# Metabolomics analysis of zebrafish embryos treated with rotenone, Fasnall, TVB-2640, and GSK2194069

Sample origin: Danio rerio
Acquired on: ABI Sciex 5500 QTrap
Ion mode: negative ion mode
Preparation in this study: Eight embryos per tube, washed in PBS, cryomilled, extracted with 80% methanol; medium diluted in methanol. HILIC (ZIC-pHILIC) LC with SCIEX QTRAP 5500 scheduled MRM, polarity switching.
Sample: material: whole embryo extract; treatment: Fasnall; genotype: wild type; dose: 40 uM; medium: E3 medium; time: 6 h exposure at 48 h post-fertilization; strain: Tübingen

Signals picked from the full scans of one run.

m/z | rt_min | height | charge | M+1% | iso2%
227.202 | 0.51 | 1.3e3 | - | - | -
269.249 | 1.03 | 9.1e2 | - | - | -
78.960 | 1.17 | 2.9e2 | - | - | -
255.230 | 1.33 | 2.0e5 | - | - | -
269.249 | 1.33 | 6.2e4 | - | - | -
253.217 | 1.33 | 2.5e4 | - | - | -
78.960 | 1.36 | 1.8e2 | - | - | -
227.202 | 1.43 | 6.8e4 | - | - | -
143.108 | 1.46 | 1.2e5 | - | - | -
78.960 | 2.80 | 2.9e2 | - | - | -
73.030 | 2.83 | 1.1e5 | - | - | -
88.052 | 2.83 | 1.7e4 | - | - | -
87.009 | 2.86 | 8.9e5 | - | - | -
71.014 | 2.86 | 8.5e3 | - | - | -
62.033 | 3.17 | 1.5e6 | - | - | -
44.998 | 3.48 | 9.2e5 | - | - | -
147.045 | 3.74 | 1.1e6 | - | - | -
59.014 | 3.91 | 2.7e5 | - | - | -
59.015 | 4.06 | 3.4e4 | - | - | -
78.960 | 4.38 | 1.7e3 | - | - | -
78.960 | 4.45 | 2.7e3 | - | - | -
78.960 | 4.60 | 6.6e2 | - | - | -
120.012 | 4.77 | 7.7e3 | - | - | -
78.960 | 5.39 | 2.3e3 | - | - | -
408.011 | 5.42 | 2.6e3 | - | - | -
78.960 | 5.45 | 2.2e3 | - | - | -
120.012 | 5.71 | 1.6e4 | - | - | -
78.960 | 5.71 | 4.1e2 | - | - | -
78.960 | 5.86 | 1.1e3 | - | - | -
272.900 | 5.96 | 1.8e4 | - | - | -
78.960 | 5.96 | 1.5e3 | - | - | -
408.011 | 5.96 | 2.9e2 | - | - | -
78.960 | 6.02 | 1.3e3 | - | - | -
120.012 | 6.06 | 2.0e4 | - | - | -
78.960 | 6.09 | 5.9e2 | - | - | -
99.009 | 6.16 | 9.1e2 | - | - | -
102.056 | 6.19 | 1.2e6 | - | - | -
128.035 | 6.19 | 2.4e5 | - | - | -
78.960 | 6.26 | 3.6e2 | - | - | -
408.011 | 6.26 | 1.8e2 | - | - | -
120.012 | 6.29 | 1.2e4 | - | - | -
79.957 | 6.36 | 7.8e5 | - | - | -
87.009 | 6.39 | 3.2e3 | - | - | -
115.004 | 6.49 | 9.2e4 | - | - | -
88.040 | 6.52 | 3.8e5 | - | - | -
78.960 | 6.55 | 3.6e2 | - | - | -
73.033 | 6.62 | 3.0e4 | - | - | -
272.900 | 6.62 | 5.2e2 | - | - | -
99.009 | 6.65 | 3.9e3 | - | - | -
120.012 | 6.75 | 1.0e4 | - | - | -
78.960 | 6.92 | 3.5e2 | - | - | -
115.004 | 7.09 | 1.8e5 | - | - | -
120.012 | 7.09 | 2.0e4 | - | - | -
74.007 | 7.09 | 5.7e3 | - | - | -
120.012 | 7.16 | 2.2e4 | - | - | -
115.004 | 7.19 | 1.2e6 | - | - | -
71.014 | 7.22 | 3.7e5 | - | - | -
71.014 | 7.22 | 9.1e4 | - | - | -
115.004 | 7.26 | 1.2e6 | - | - | -
78.960 | 7.43 | 4.2e2 | - | - | -
99.009 | 8.25 | 8.1e2 | - | - | -
173.009 | 8.50 | 3.1e5 | - | - | -
111.009 | 8.53 | 3.9e6 | - | - | -
87.009 | 8.56 | 1.5e3 | - | - | -
